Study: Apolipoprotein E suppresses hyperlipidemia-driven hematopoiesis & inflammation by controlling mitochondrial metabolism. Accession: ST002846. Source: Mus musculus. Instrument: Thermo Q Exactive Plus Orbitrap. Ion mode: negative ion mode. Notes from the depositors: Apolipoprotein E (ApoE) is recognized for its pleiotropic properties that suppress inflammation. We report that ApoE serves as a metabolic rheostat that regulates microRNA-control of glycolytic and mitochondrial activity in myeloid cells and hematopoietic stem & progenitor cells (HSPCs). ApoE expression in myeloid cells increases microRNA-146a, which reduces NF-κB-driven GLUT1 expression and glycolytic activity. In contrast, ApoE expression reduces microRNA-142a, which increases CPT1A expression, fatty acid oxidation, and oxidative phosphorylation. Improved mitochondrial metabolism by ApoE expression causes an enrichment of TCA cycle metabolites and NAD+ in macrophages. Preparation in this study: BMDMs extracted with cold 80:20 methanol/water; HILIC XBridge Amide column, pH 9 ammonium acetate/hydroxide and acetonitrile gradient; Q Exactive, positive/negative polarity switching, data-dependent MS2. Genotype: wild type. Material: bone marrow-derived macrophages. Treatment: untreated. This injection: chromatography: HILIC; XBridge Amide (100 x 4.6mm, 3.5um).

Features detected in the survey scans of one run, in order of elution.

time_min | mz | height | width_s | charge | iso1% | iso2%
3.73 | 235.1706 | 1.1e6 | 8 | - | - | -
3.73 | 199.0074 | 9.8e5 | 8 | - | - | -
3.73 | 818.5974 | 9.0e5 | 8 | 1 | 62 | -
3.73 | 325.1664 | 6.1e5 | 18 | - | - | -
3.73 | 253.1812 | 4.7e5 | 21 | - | - | -
3.73 | 393.1329 | 4.0e5 | 7 | - | - | -
3.73 | 159.0301 | 3.6e5 | 7 | - | - | -
3.73 | 164.0720 | 3.5e5 | 10 | - | - | -
3.73 | 253.1120 | 3.2e5 | 7 | - | - | -
3.73 | 131.0351 | 2.9e5 | 8 | - | - | -
3.73 | 143.9941 | 2.7e5 | 7 | - | - | -
3.73 | 225.0811 | 2.6e5 | 15 | - | - | -
3.73 | 766.5472 | 2.5e5 | 7 | - | - | -
3.73 | 143.0351 | 2.1e5 | 10 | - | - | -
3.73 | 198.0776 | 1.5e5 | 7 | - | - | -
3.73 | 102.0197 | 1.1e5 | 10 | - | - | -
3.76 | 289.1660 | 1.0e6 | 15 | 1 | 16 | -
3.76 | 221.8009 | 7.4e5 | 12 | - | - | -
3.76 | 790.5681 | 6.4e5 | 8 | 1 | 44 | -
3.76 | 239.1656 | 6.2e5 | 15 | - | - | -
3.76 | 285.1711 | 6.0e5 | 20 | - | - | -
3.76 | 297.2077 | 5.1e5 | 23 | - | - | -
3.76 | 251.1656 | 5.0e5 | 13 | - | - | -
3.76 | 255.1015 | 4.8e5 | 8 | - | - | -
3.76 | 281.1758 | 3.9e5 | 28 | - | - | -
3.76 | 315.2183 | 3.3e5 | 23 | - | - | -
3.76 | 327.2549 | 2.7e5 | 8 | - | - | -
3.76 | 99.0816 | 2.6e5 | 8 | - | - | -
3.76 | 127.0403 | 1.6e5 | 33 | - | - | -
3.76 | 261.8131 | 1.5e5 | 21 | - | - | -
3.76 | 119.9762 | 1.2e5 | 15 | - | - | -
3.76 | 339.2183 | 1.1e5 | 18 | - | - | -
3.79 | 191.1081 | 9.4e5 | 7 | - | - | -
3.79 | 267.0909 | 8.2e5 | 63 | - | - | -
3.79 | 299.1869 | 8.0e5 | 20 | - | - | -
3.79 | 449.1516 | 6.9e5 | 8 | - | - | -
3.79 | 311.1270 | 6.4e5 | 8 | - | - | -
3.79 | 313.2389 | 6.2e5 | 13 | - | - | -
3.79 | 169.1237 | 6.1e5 | 10 | - | - | -
3.79 | 225.7963 | 5.2e5 | 10 | - | - | -
3.79 | 137.0359 | 2.9e5 | 8 | - | - | -
3.79 | 263.1500 | 2.2e5 | 12 | - | - | -
3.79 | 279.1737 | 1.8e5 | 8 | - | - | -
3.79 | 237.1500 | 1.8e5 | 20 | - | - | -
3.79 | 239.0927 | 1.3e5 | 20 | - | - | -
3.82 | 287.1868 | 8.9e5 | 8 | - | - | -
3.82 | 351.1857 | 8.8e5 | 8 | - | - | -
3.82 | 225.1500 | 6.8e5 | 13 | - | - | -
3.82 | 275.1503 | 6.5e5 | 12 | - | - | -
3.82 | 249.1176 | 5.5e5 | 8 | - | - | -
3.82 | 235.1019 | 5.4e5 | 8 | - | - | -
3.82 | 275.1139 | 4.8e5 | 17 | - | - | -
3.82 | 554.2913 | 4.4e5 | 7 | - | - | -
3.82 | 293.1400 | 3.9e5 | 8 | - | - | -
3.82 | 373.1880 | 3.6e5 | 10 | - | - | -
3.82 | 193.0181 | 3.5e5 | 8 | - | - | -
3.82 | 315.2547 | 3.3e5 | 12 | - | - | -
3.82 | 301.2389 | 2.4e5 | 13 | - | - | -
3.82 | 230.1190 | 2.4e5 | 7 | - | - | -
3.82 | 313.1300 | 2.3e5 | 13 | - | - | -
3.82 | 355.1769 | 2.0e5 | 20 | - | - | -
3.82 | 269.1036 | 1.9e5 | 20 | - | - | -
3.82 | 391.1984 | 1.6e5 | 10 | - | - | -
3.82 | 260.1224 | 1.6e5 | 13 | - | - | -
3.82 | 302.2059 | 1.5e5 | 16 | - | - | -
3.84 | 259.1918 | 1.1e6 | 8 | - | - | -
3.84 | 289.1298 | 1.1e6 | 10 | - | - | -
3.84 | 209.0952 | 1.1e6 | 7 | - | - | -
3.84 | 287.1504 | 1.1e6 | 10 | - | - | -
3.84 | 245.1034 | 1.0e6 | 10 | - | - | -
3.84 | 229.1085 | 9.8e5 | 20 | - | - | -
3.84 | 227.0929 | 9.7e5 | 12 | - | - | -
3.84 | 271.1554 | 9.5e5 | 15 | 1 | 19 | -
3.84 | 213.0773 | 9.0e5 | 10 | - | - | -
3.84 | 143.0717 | 8.9e5 | 7 | - | - | -
3.84 | 554.3489 | 8.8e5 | 5 | - | - | -
3.84 | 197.1187 | 8.7e5 | 8 | - | - | -
3.84 | 269.1761 | 8.7e5 | 16 | - | - | -
3.84 | 273.2074 | 8.5e5 | 8 | - | - | -
3.84 | 217.1085 | 8.5e5 | 12 | - | - | -
3.84 | 155.1081 | 8.5e5 | 10 | - | - | -
3.84 | 582.3798 | 8.4e5 | 5 | - | - | -
3.84 | 297.1713 | 7.4e5 | 8 | - | - | -
3.84 | 365.1184 | 7.2e5 | 5 | - | - | -
3.84 | 156.9967 | 7.1e5 | 7 | - | - | -
3.84 | 251.1330 | 6.9e5 | 10 | - | - | -
3.84 | 323.1542 | 6.9e5 | 7 | - | - | -
3.84 | 528.3088 | 6.8e5 | 5 | - | - | -
3.84 | 436.2845 | 6.3e5 | 5 | - | - | -
3.84 | 283.1556 | 6.2e5 | 18 | - | - | -
3.84 | 480.3107 | 6.2e5 | 5 | - | - | -
3.84 | 257.1035 | 6.0e5 | 22 | - | - | -
3.84 | 401.0884 | 6.0e5 | 5 | - | - | -
3.84 | 225.1136 | 5.7e5 | 8 | - | - | -
3.84 | 127.1131 | 5.7e5 | 7 | - | - | -
3.84 | 365.1647 | 5.7e5 | 7 | - | - | -
3.84 | 317.1976 | 5.6e5 | 10 | - | - | -
3.84 | 267.1240 | 5.6e5 | 7 | - | - | -
3.84 | 810.5353 | 5.4e5 | 5 | - | - | -
3.84 | 317.1613 | 5.4e5 | 8 | - | - | -
3.84 | 305.1611 | 5.3e5 | 8 | - | - | -
3.84 | 524.2787 | 5.3e5 | 7 | - | - | -
3.84 | 299.1507 | 5.2e5 | 28 | - | - | -
3.84 | 331.1768 | 5.2e5 | 8 | - | - | -
3.84 | 153.0924 | 5.2e5 | 7 | - | - | -
3.84 | 175.0979 | 5.1e5 | 12 | - | - | -
3.84 | 180.0340 | 5.1e5 | 7 | - | - | -
3.84 | 886.5609 | 5.1e5 | 7 | - | - | -
3.84 | 207.0704 | 5.0e5 | 7 | - | - | -
3.84 | 309.1377 | 4.8e5 | 10 | - | - | -
3.84 | 337.1691 | 4.6e5 | 8 | - | - | -
3.84 | 451.3075 | 4.6e5 | 7 | - | - | -
3.84 | 303.1819 | 4.3e5 | 41 | - | - | -
3.84 | 247.1555 | 4.1e5 | 8 | - | - | -
3.84 | 125.0975 | 4.1e5 | 7 | - | - | -
3.84 | 329.1615 | 3.9e5 | 10 | - | - | -
3.84 | 303.1455 | 3.9e5 | 45 | - | - | -
3.84 | 205.0874 | 3.8e5 | 8 | - | - | -
3.84 | 287.1140 | 3.6e5 | 25 | - | - | -
3.84 | 602.3481 | 3.6e5 | 5 | - | - | -
3.84 | 281.1415 | 3.6e5 | 10 | - | - | -
3.84 | 101.0608 | 3.4e5 | 13 | - | - | -
3.84 | 295.1221 | 3.2e5 | 7 | - | - | -
3.84 | 167.1081 | 3.2e5 | 10 | - | - | -
3.84 | 279.1274 | 3.1e5 | 8 | - | - | -
3.84 | 251.1419 | 3.1e5 | 7 | - | - | -
3.84 | 315.1263 | 3.1e5 | 10 | - | - | -
3.84 | 556.3058 | 3.1e5 | 8 | - | - | -
3.84 | 261.1711 | 3.1e5 | 10 | - | - | -
3.84 | 331.1409 | 3.0e5 | 10 | - | - | -
3.84 | 371.2450 | 3.0e5 | 8 | - | - | -
3.84 | 141.0924 | 3.0e5 | 21 | - | - | -
3.84 | 343.1774 | 2.9e5 | 12 | - | - | -
3.84 | 580.3644 | 2.9e5 | 7 | - | - | -
3.84 | 247.1191 | 2.8e5 | 35 | - | - | -
3.84 | 387.2398 | 2.7e5 | 7 | - | - | -
3.84 | 359.2087 | 2.6e5 | 8 | - | - | -
3.84 | 383.2084 | 2.6e5 | 8 | - | - | -
3.84 | 375.2038 | 2.6e5 | 8 | - | - | -
3.84 | 345.1928 | 2.6e5 | 10 | - | - | -
3.84 | 223.1345 | 2.6e5 | 7 | - | - | -
3.84 | 373.2242 | 2.6e5 | 12 | - | - | -
3.84 | 357.1927 | 2.5e5 | 13 | - | - | -
3.84 | 131.0716 | 2.4e5 | 28 | - | - | -
3.84 | 149.0246 | 2.4e5 | 15 | - | - | -
3.84 | 361.2242 | 2.4e5 | 12 | - | - | -
3.84 | 211.0613 | 2.3e5 | 7 | - | - | -
3.84 | 233.1397 | 2.3e5 | 12 | - | - | -
3.84 | 191.0718 | 2.3e5 | 13 | - | - | -
3.84 | 385.2606 | 2.2e5 | 8 | - | - | -
3.84 | 233.1033 | 2.2e5 | 15 | - | - | -
3.84 | 183.0337 | 2.1e5 | 8 | - | - | -
3.84 | 299.1144 | 2.1e5 | 10 | - | - | -
3.84 | 357.2290 | 2.1e5 | 26 | - | - | -
3.84 | 389.1826 | 2.0e5 | 8 | - | - | -
3.84 | 219.1031 | 2.0e5 | 10 | - | - | -
3.84 | 219.0878 | 1.9e5 | 20 | - | - | -
3.84 | 371.2088 | 1.9e5 | 20 | - | - | -
3.84 | 168.1033 | 1.8e5 | 7 | - | - | -
3.84 | 415.2347 | 1.8e5 | 13 | - | - | -
3.84 | 347.1720 | 1.8e5 | 14 | - | - | -
3.84 | 259.0826 | 1.7e5 | 20 | - | - | -
3.84 | 385.2239 | 1.7e5 | 13 | - | - | -
3.84 | 387.2038 | 1.7e5 | 16 | - | - | -
3.84 | 275.1867 | 1.6e5 | 7 | - | - | -
3.84 | 117.0559 | 1.6e5 | 33 | - | - | -
3.84 | 371.1722 | 1.6e5 | 7 | - | - | -
3.84 | 255.0877 | 1.5e5 | 37 | - | - | -
3.84 | 319.1769 | 1.5e5 | 25 | - | - | -
3.84 | 429.2503 | 1.4e5 | 7 | - | - | -
3.84 | 139.0767 | 1.4e5 | 13 | - | - | -
3.84 | 303.2184 | 1.4e5 | 7 | - | - | -
3.84 | 313.1438 | 1.4e5 | 7 | - | - | -
3.84 | 369.1927 | 1.3e5 | 21 | - | - | -
3.87 | 203.1293 | 1.0e6 | 8 | - | - | -
3.87 | 241.1086 | 1.0e6 | 17 | - | - | -
3.87 | 261.1346 | 7.7e5 | 17 | - | - | -
3.87 | 197.0823 | 6.4e5 | 15 | - | - | -
3.87 | 155.0353 | 6.0e5 | 10 | - | - | -
3.87 | 179.0718 | 5.2e5 | 7 | - | - | -
3.87 | 315.1455 | 4.9e5 | 10 | - | - | -
3.87 | 307.1128 | 4.6e5 | 8 | - | - | -
3.87 | 289.1021 | 4.3e5 | 7 | - | - | -
3.87 | 348.0864 | 4.1e5 | 7 | - | - | -
3.87 | 619.2929 | 3.8e5 | 5 | - | - | -
3.87 | 200.0934 | 3.7e5 | 8 | - | - | -
3.87 | 243.0878 | 3.6e5 | 17 | - | - | -
3.87 | 149.0611 | 3.5e5 | 10 | - | - | -
3.87 | 182.0463 | 3.5e5 | 12 | - | - | -
3.87 | 183.1029 | 3.5e5 | 18 | - | - | -
3.87 | 333.1563 | 2.7e5 | 10 | - | - | -
3.87 | 161.0823 | 2.1e5 | 22 | - | - | -
3.87 | 113.0610 | 1.9e5 | 20 | - | - | -
3.87 | 345.1567 | 1.9e5 | 12 | - | - | -
3.87 | 401.2191 | 1.9e5 | 7 | - | - | -
3.87 | 291.1453 | 1.8e5 | 10 | - | - | -
3.87 | 281.1065 | 1.5e5 | 7 | - | - | -
3.87 | 403.1987 | 1.2e5 | 15 | - | - | -
3.90 | 215.0930 | 1.0e6 | 30 | - | - | -
3.90 | 229.0720 | 3.0e5 | 17 | - | - | -
3.90 | 203.0930 | 2.8e5 | 17 | - | - | -
3.93 | 231.0877 | 6.3e5 | 15 | - | - | -
3.93 | 217.0721 | 3.3e5 | 18 | - | - | -
3.93 | 203.0564 | 2.4e5 | 18 | - | - | -
3.93 | 128.9421 | 1.8e5 | 7 | - | - | -
3.96 | 357.1564 | 1.1e6 | 8 | 1 | 21 | -
3.96 | 201.0259 | 7.7e5 | 27 | - | - | -
3.96 | 235.9537 | 2.8e5 | 7 | - | - | -
3.96 | 189.0772 | 2.4e5 | 24 | - | - | -
3.96 | 335.1721 | 2.3e5 | 9 | - | - | -
3.96 | 234.9762 | 2.2e5 | 145 | - | - | -
3.96 | 327.0872 | 1.9e5 | 14 | - | - | -
3.96 | 158.9117 | 1.8e5 | 40 | - | - | -
3.96 | 112.9857 | 1.2e5 | 20 | - | - | -
3.96 | 425.1241 | 1.1e5 | 25 | - | - | -
3.96 | 110.9759 | 1.1e5 | 49 | - | - | -
3.96 | 215.0566 | 1.0e5 | 17 | - | - | -
3.98 | 169.8343 | 5.6e5 | 7 | - | - | -
3.98 | 169.9291 | 4.6e5 | 7 | - | - | -
3.98 | 167.8371 | 4.1e5 | 9 | - | - | -
3.98 | 136.8634 | 2.8e5 | 35 | - | - | -
3.98 | 83.0255 | 2.1e5 | 24 | - | - | -
3.98 | 119.9472 | 2.0e5 | 12 | - | - | -
3.98 | 205.1086 | 1.3e5 | 9 | - | - | -
3.98 | 226.8016 | 1.1e5 | 9 | - | - | -
3.98 | 369.0977 | 1.1e5 | 14 | - | - | -
3.98 | 203.0233 | 9.4e4 | 17 | - | - | -
3.98 | 143.0351 | 8.9e4 | 9 | - | - | -
3.98 | 328.0713 | 8.0e4 | 64 | - | - | -
3.98 | 158.9953 | 6.9e4 | 7 | - | - | -
4.01 | 216.8808 | 7.5e5 | 8 | - | - | -
4.01 | 195.8112 | 5.3e5 | 7 | - | - | -
4.01 | 190.8597 | 3.3e5 | 7 | - | - | -
4.01 | 199.8054 | 2.7e5 | 7 | - | - | -
4.01 | 192.8566 | 2.4e5 | 7 | - | - | -
4.01 | 316.1408 | 2.0e5 | 10 | - | - | -
4.01 | 153.8688 | 1.7e5 | 7 | - | - | -
4.01 | 135.9211 | 1.5e5 | 12 | - | - | -
4.01 | 245.0670 | 1.3e5 | 35 | - | - | -
4.01 | 180.0881 | 9.9e4 | 22 | - | - | -
4.01 | 66.0179 | 8.2e4 | 18 | - | - | -
4.01 | 119.0308 | 7.1e4 | 9 | - | - | -
4.01 | 264.9541 | 7.0e4 | 7 | - | - | -
4.01 | 392.9729 | 6.7e4 | 7 | - | - | -
4.04 | 197.8083 | 6.5e5 | 8 | - | - | -
4.04 | 359.1721 | 3.0e5 | 12 | - | - | -
4.04 | 145.0509 | 2.6e5 | 35 | - | - | -
4.04 | 158.9120 | 2.5e5 | 18 | - | - | -
4.04 | 156.0054 | 1.8e5 | 19 | - | - | -
4.04 | 167.8778 | 1.1e5 | 29 | - | - | -
4.04 | 194.8560 | 1.1e5 | 7 | - | - | -
4.04 | 112.0406 | 7.9e4 | 10 | - | - | -
4.04 | 136.0487 | 7.9e4 | 37 | - | - | -
4.07 | 217.8786 | 1.1e6 | 12 | - | - | -
4.07 | 223.7985 | 6.6e5 | 24 | - | - | -
4.07 | 219.8756 | 3.7e5 | 8 | - | - | -
4.07 | 196.9110 | 2.5e5 | 15 | - | - | -
4.07 | 171.8856 | 2.0e5 | 20 | - | - | -
4.07 | 306.1201 | 1.6e5 | 32 | - | - | -
4.07 | 304.1043 | 9.4e4 | 59 | - | - | -
4.07 | 236.9715 | 8.4e4 | 17 | - | - | -
4.07 | 262.9564 | 8.1e4 | 10 | - | - | -
4.10 | 137.8920 | 3.2e5 | 10 | - | - | -
4.10 | 62.0011 | 2.5e5 | 10 | - | - | -
4.10 | 245.9085 | 1.5e5 | 34 | - | - | -
4.10 | 124.0406 | 1.4e5 | 217 | - | - | -
4.10 | 169.8776 | 1.2e5 | 42 | - | - | -
4.10 | 138.8903 | 8.1e4 | 13 | - | - | -
4.12 | 243.9127 | 5.3e5 | 39 | - | - | -
4.12 | 243.9098 | 4.3e5 | 46 | - | - | -
4.12 | 221.8749 | 2.8e5 | 20 | - | - | -
4.12 | 219.9776 | 2.5e5 | 27 | - | - | -
4.12 | 68.0143 | 2.0e5 | 182 | - | - | -
4.12 | 61.9813 | 9.3e4 | 42 | - | - | -
4.12 | 334.1147 | 9.2e4 | 17 | - | - | -
4.12 | 290.0887 | 8.1e4 | 18 | - | - | -
4.12 | 137.0247 | 7.3e4 | 13 | - | - | -
4.12 | 151.0404 | 7.0e4 | 13 | - | - | -
4.12 | 95.0252 | 6.9e4 | 91 | - | - | -
4.12 | 181.0354 | 6.2e4 | 14 | - | - | -
4.12 | 203.8694 | 5.8e4 | 8 | - | - | -
4.15 | 212.8350 | 3.5e5 | 49 | - | - | -
4.15 | 241.8995 | 2.0e5 | 22 | - | - | -
4.15 | 60.9762 | 1.9e5 | 39 | - | - | -
4.15 | 222.9525 | 1.5e5 | 24 | - | - | -
4.15 | 147.9468 | 1.4e5 | 32 | - | - | -
4.15 | 112.9226 | 1.1e5 | 42 | - | - | -
4.15 | 163.9558 | 8.0e4 | 25 | - | - | -
4.15 | 120.0168 | 7.5e4 | 23 | - | - | -
4.18 | 209.9389 | 7.1e5 | 15 | - | - | -
4.18 | 61.9855 | 3.1e5 | 19 | - | - | -
4.18 | 396.0880 | 2.4e5 | 18 | - | - | -
4.18 | 223.8726 | 2.0e5 | 22 | - | - | -
4.18 | 216.8307 | 2.0e5 | 39 | - | - | -
4.18 | 245.8819 | 1.9e5 | 25 | - | - | -
4.18 | 222.8743 | 1.6e5 | 32 | - | - | -
4.18 | 230.9150 | 9.8e4 | 13 | - | - | -
4.18 | 154.0148 | 6.5e4 | 12 | - | - | -
4.21 | 143.9917 | 8.2e5 | 58 | - | - | -
4.21 | 159.9657 | 6.5e5 | 59 | - | - | -
4.21 | 61.9753 | 5.6e5 | 8 | - | - | -
4.21 | 214.8332 | 4.1e5 | 42 | - | - | -
4.21 | 302.0557 | 2.7e5 | 117 | - | - | -
4.21 | 163.9122 | 2.4e5 | 44 | - | - | -
4.21 | 244.8870 | 1.8e5 | 24 | - | - | -
4.21 | 161.8850 | 1.7e5 | 23 | - | - | -
4.21 | 243.7986 | 1.6e5 | 10 | - | - | -
4.21 | 212.9440 | 1.6e5 | 17 | - | - | -
4.21 | 251.8903 | 1.5e5 | 18 | - | - | -
4.21 | 114.0198 | 1.5e5 | 51 | - | - | -
4.21 | 148.9704 | 1.3e5 | 52 | - | - | -
4.21 | 253.2178 | 1.3e5 | 32 | - | - | -
4.21 | 433.8477 | 1.2e5 | 25 | - | - | -
4.21 | 227.7939 | 1.1e5 | 29 | - | - | -
4.21 | 223.0202 | 1.0e5 | 37 | - | - | -
4.21 | 209.3184 | 9.8e4 | 15 | - | - | -
4.21 | 298.0606 | 7.9e4 | 17 | - | - | -
4.24 | 209.9577 | 7.2e5 | 27 | - | - | -
4.24 | 164.9382 | 3.9e5 | 44 | - | - | -
4.24 | 209.9628 | 2.9e5 | 24 | - | - | -
4.24 | 213.9515 | 2.7e5 | 19 | - | - | -
4.24 | 159.8871 | 2.5e5 | 42 | - | - | -
4.24 | 244.9080 | 2.1e5 | 29 | - | - | -
4.24 | 209.8672 | 2.0e5 | 17 | - | - | -
4.24 | 209.9324 | 1.5e5 | 20 | - | - | -
4.24 | 206.9750 | 1.3e5 | 29 | - | - | -
4.24 | 244.6951 | 1.1e5 | 42 | - | - | -
4.24 | 147.9633 | 1.0e5 | 49 | - | - | -
4.24 | 163.0403 | 8.6e4 | 17 | - | - | -
4.24 | 61.2257 | 8.1e4 | 44 | - | - | -
4.24 | 297.2786 | 7.6e4 | 30 | - | - | -
4.24 | 61.4751 | 6.8e4 | 29 | - | - | -
4.26 | 152.9115 | 2.4e5 | 30 | - | - | -
4.26 | 263.8918 | 2.0e5 | 49 | - | - | -
4.26 | 74.0249 | 2.0e5 | 184 | - | - | -
4.26 | 244.0010 | 1.6e5 | 39 | - | - | -
4.26 | 210.5846 | 1.6e5 | 17 | - | - | -
4.26 | 204.0002 | 9.6e4 | 37 | - | - | -
4.26 | 205.8673 | 8.3e4 | 34 | - | - | -
4.29 | 248.8940 | 1.1e6 | 34 | - | - | -
4.29 | 125.9003 | 7.6e5 | 29 | - | - | -
4.29 | 62.9853 | 7.0e5 | 42 | - | - | -
4.29 | 242.9205 | 6.2e5 | 27 | - | - | -
4.29 | 210.2663 | 4.5e5 | 8 | - | - | -
4.29 | 244.2964 | 3.3e5 | 15 | - | - | -
4.29 | 209.6312 | 3.1e5 | 20 | - | - | -
4.29 | 243.5014 | 2.3e5 | 17 | - | - | -
4.29 | 106.9185 | 2.3e5 | 32 | - | - | -
4.29 | 224.8716 | 2.0e5 | 17 | - | - | -
4.29 | 245.2965 | 1.7e5 | 12 | - | - | -
4.29 | 201.8997 | 1.6e5 | 30 | - | - | -
4.29 | 243.7950 | 1.3e5 | 10 | - | - | -
4.29 | 209.9845 | 1.2e5 | 22 | - | - | -
4.29 | 246.2966 | 1.0e5 | 27 | - | - | -
4.29 | 151.9136 | 9.6e4 | 17 | - | - | -
4.29 | 243.9432 | 6.7e4 | 12 | - | - | -
4.32 | 162.9141 | 8.8e5 | 46 | 1 | 13 | -
4.32 | 61.9749 | 6.5e5 | 10 | - | - | -
4.32 | 250.8921 | 5.7e5 | 34 | - | - | -
4.32 | 61.9823 | 3.0e5 | 8 | - | - | -
4.32 | 465.7953 | 2.0e5 | 49 | - | - | -
4.32 | 210.0297 | 1.7e5 | 10 | - | - | -
4.32 | 150.9213 | 1.5e5 | 34 | - | - | -
4.32 | 130.9924 | 1.5e5 | 27 | - | - | -
4.32 | 209.6351 | 1.4e5 | 39 | - | - | -
4.32 | 446.1909 | 1.3e5 | 47 | - | - | -
4.32 | 369.0978 | 7.7e4 | 37 | - | - | -
4.32 | 137.0247 | 6.1e4 | 20 | - | - | -
4.35 | 91.0303 | 2.5e5 | 12 | - | - | -
4.35 | 449.8215 | 2.5e5 | 52 | - | - | -
4.35 | 186.9061 | 2.1e5 | 22 | - | - | -
4.35 | 121.0393 | 1.2e5 | 179 | - | - | -
4.35 | 188.9043 | 8.6e4 | 29 | - | - | -
4.35 | 237.9505 | 7.9e4 | 24 | - | - | -
4.35 | 117.9288 | 6.3e4 | 10 | - | - | -
4.35 | 179.0350 | 6.2e4 | 10 | - | - | -
4.38 | 199.9022 | 8.5e5 | 29 | - | - | -
4.38 | 61.9761 | 5.0e5 | 8 | - | - | -
4.38 | 209.9412 | 4.2e5 | 10 | - | - | -
4.38 | 61.9830 | 3.1e5 | 24 | - | - | -
4.38 | 202.0806 | 2.2e5 | 22 | - | - | -
4.38 | 61.9789 | 8.8e4 | 34 | - | - | -
4.38 | 241.2176 | 7.1e4 | 73 | - | - | -
4.38 | 252.0968 | 6.5e4 | 39 | - | - | -
4.38 | 236.9531 | 6.2e4 | 13 | - | - | -
4.38 | 119.0253 | 5.3e4 | 17 | - | - | -
4.40 | 244.0043 | 9.9e4 | 29 | - | - | -
4.40 | 297.1711 | 8.0e4 | 48 | - | - | -
4.40 | 161.0823 | 7.1e4 | 15 | - | - | -
4.43 | 207.0665 | 4.2e5 | 27 | - | - | -
4.43 | 250.0572 | 4.1e5 | 51 | - | - | -
4.43 | 198.9142 | 3.7e5 | 32 | - | - | -
4.43 | 550.7721 | 1.5e5 | 41 | - | - | -
4.43 | 332.8958 | 1.0e5 | 47 | - | - | -
4.43 | 152.9195 | 8.3e4 | 24 | - | - | -
4.43 | 216.0961 | 7.9e4 | 46 | - | - | -
4.43 | 226.8698 | 6.3e4 | 24 | - | - | -
4.46 | 61.9935 | 3.6e5 | 7 | - | - | -
4.46 | 200.9098 | 2.0e5 | 29 | - | - | -
4.46 | 305.0297 | 9.9e4 | 48 | - | - | -
